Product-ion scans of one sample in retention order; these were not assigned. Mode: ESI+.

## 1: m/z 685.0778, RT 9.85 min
# m/z  Abund
282.2195  10
597.2592  6
605.4556  6
648.3998  11
649.4531  6
666.6160  100
667.5867  50
668.5728  10
668.8183  5
683.3834  6

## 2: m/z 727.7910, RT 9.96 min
# m/z  Abund
270.9982  26
286.8833  22
330.9282  24
374.9194  27
463.0001  68
479.0937  26
581.3936  24
641.2024  100
642.2911  80
709.2924  58

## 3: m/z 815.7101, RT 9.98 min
# m/z  Abund
404.0532  51
523.1155  54
551.2311  100
679.2112  49
690.3394  55
691.2718  57
729.4672  49
730.3639  73
734.1765  65
781.3655  50

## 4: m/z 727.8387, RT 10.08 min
# m/z  Abund
311.1468  50
508.1468  56
583.9603  40
598.3657  68
641.3465  100
642.3122  47
643.1154  78
672.4246  51
691.3343  62
709.5605  48

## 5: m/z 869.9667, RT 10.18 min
# m/z  Abund
309.0217  53
467.1465  38
516.9006  33
575.4285  48
614.2719  46
757.4948  45
788.0546  40
788.4374  48
808.3350  47
851.5165  100

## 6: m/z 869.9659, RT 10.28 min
# m/z  Abund
393.0232  100
495.9280  63
575.1470  82
578.0813  79
685.4592  56
787.0845  60
788.8467  57
824.3525  79
850.4829  81
851.7540  76

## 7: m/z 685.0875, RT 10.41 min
# m/z  Abund
282.2112  5
300.0540  2
384.2802  2
630.5356  3
648.5469  5
649.5990  5
666.1485  1
666.5948  100
667.6318  39
668.6157  11

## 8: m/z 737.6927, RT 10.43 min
# m/z  Abund
271.0529  57
341.0529  54
375.0532  77
483.2096  100
684.2719  57
692.3666  56
693.2102  59
718.1155  86
718.8348  56
721.3062  74

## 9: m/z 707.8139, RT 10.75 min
# m/z  Abund
404.9613  56
469.1469  57
525.2339  100
526.0529  48
567.4170  66
625.0532  46
631.3672  50
688.5248  68
689.1782  69
689.9612  57

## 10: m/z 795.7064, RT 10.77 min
# m/z  Abund
250.9598  46
251.1502  60
386.9604  49
456.1779  57
516.3344  50
542.3348  100
638.4281  50
750.4193  45
776.3290  85
777.4749  84

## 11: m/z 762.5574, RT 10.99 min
# m/z  Abund
333.9650  64
334.9909  38
377.9871  26
378.9426  8
407.9609  100
408.9525  14
743.1798  7
744.0925  37
744.3400  35
745.3839  19

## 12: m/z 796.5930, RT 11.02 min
# m/z  Abund
441.9575  7
515.1974  11
541.2450  8
696.3661  41
697.3256  30
713.4452  9
714.3111  100
715.3156  55
779.4951  9
794.5089  17

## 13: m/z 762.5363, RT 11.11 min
# m/z  Abund
349.1161  54
402.9637  75
450.0938  56
505.1382  59
680.5696  42
682.2213  50
701.3398  54
743.3686  100
745.3403  66
746.2214  67

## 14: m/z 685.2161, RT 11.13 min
# m/z  Abund
282.2114  5
456.2338  2
561.2780  2
630.5150  3
648.4575  7
648.6753  5
649.6591  4
666.6190  100
667.6033  46
668.6543  12

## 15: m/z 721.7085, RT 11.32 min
# m/z  Abund
324.9692  16
397.0932  11
472.1157  12
525.2191  38
526.1783  16
639.1655  13
640.3661  100
641.3600  48
702.2472  11
703.4585  9

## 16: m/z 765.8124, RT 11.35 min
# m/z  Abund
573.5532  48
649.2061  33
683.2748  71
684.8682  41
685.1942  68
720.2427  100
721.1867  38
748.3277  43
748.5073  41
749.4425  89

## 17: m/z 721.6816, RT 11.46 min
# m/z  Abund
560.3246  41
623.1487  46
640.1370  86
640.4500  100
641.3729  52
679.2720  30
692.3344  31
703.1409  89
703.4089  47
704.2584  36

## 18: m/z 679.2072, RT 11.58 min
# m/z  Abund
461.0272  6
461.9852  4
463.1752  2
463.5588  2
597.1704  5
598.1621  21
599.2127  3
606.2096  2
618.9407  3
677.4003  100

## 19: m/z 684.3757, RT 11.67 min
# m/z  Abund
282.1946  5
353.1368  67
354.0986  15
373.0539  1
630.5341  4
631.5627  2
648.6477  12
649.6049  5
666.6427  100
667.6144  49

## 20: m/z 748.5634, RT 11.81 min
# m/z  Abund
267.0747  13
339.1650  100
353.0975  15
411.8015  16
464.1579  16
465.0151  34
509.9816  35
703.3193  15
730.2979  35
731.3936  29

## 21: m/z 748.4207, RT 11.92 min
# m/z  Abund
337.0092  66
411.9410  100
450.9622  37
465.0990  45
491.2245  41
510.9365  39
621.3243  38
713.3916  36
730.1161  45
730.3846  81

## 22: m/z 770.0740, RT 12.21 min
# m/z  Abund
294.9066  26
308.9918  100
311.0879  29
324.9734  62
473.7698  28
489.1489  57
515.2112  46
516.1895  28
751.1171  27
752.4797  97

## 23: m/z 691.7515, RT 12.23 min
# m/z  Abund
279.0531  51
418.9334  55
434.9250  62
551.3669  47
552.4698  50
575.0216  41
609.9908  39
631.3969  39
673.2617  79
675.3873  100

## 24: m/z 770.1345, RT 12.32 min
# m/z  Abund
489.1346  49
489.3004  27
490.1498  20
513.2263  32
515.2015  100
597.4233  21
599.4761  87
688.4029  27
752.4856  20
753.4338  32

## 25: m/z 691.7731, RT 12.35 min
# m/z  Abund
347.3048  48
365.2112  37
375.1125  52
397.0447  65
434.8979  33
436.8343  35
477.0696  61
549.2961  100
609.1860  49
673.3495  63

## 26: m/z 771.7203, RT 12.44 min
# m/z  Abund
489.1791  56
490.2192  19
515.2366  100
516.2126  18
517.2805  13
579.4170  11
599.4172  49
688.3338  9
691.0960  25
755.4315  11

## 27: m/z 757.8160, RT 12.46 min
# m/z  Abund
319.1565  8
475.0797  9
501.1724  100
502.2528  38
503.1741  27
577.3950  9
599.3698  26
599.6204  8
719.2106  8
741.6843  9

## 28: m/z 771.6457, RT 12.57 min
# m/z  Abund
488.2205  29
489.1841  84
513.2042  42
515.2391  100
517.1722  37
599.3626  64
600.4006  31
696.3533  33
752.4028  62
753.4032  36

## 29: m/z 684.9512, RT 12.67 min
# m/z  Abund
282.2285  4
300.2088  1
384.1745  1
630.5616  2
648.5779  8
649.6779  3
650.5315  1
666.6485  100
667.5930  48
668.6182  12

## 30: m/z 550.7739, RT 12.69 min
# m/z  Abund
280.8968  7
282.0594  9
294.1624  100
295.1664  14
300.1603  36
477.0531  15
479.0421  7
532.4432  8
533.5002  6
540.4305  5

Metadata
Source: Fungi
MS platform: amaZon X
Preparation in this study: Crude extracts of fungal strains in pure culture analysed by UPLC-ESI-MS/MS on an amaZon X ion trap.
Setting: root endosphere isolate
Method: UPLC-ESI-MS/MS, amaZon X
Material: crude extract of pure fungal culture
Data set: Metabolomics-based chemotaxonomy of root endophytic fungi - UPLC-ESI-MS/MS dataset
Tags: Endophytes, Fungi
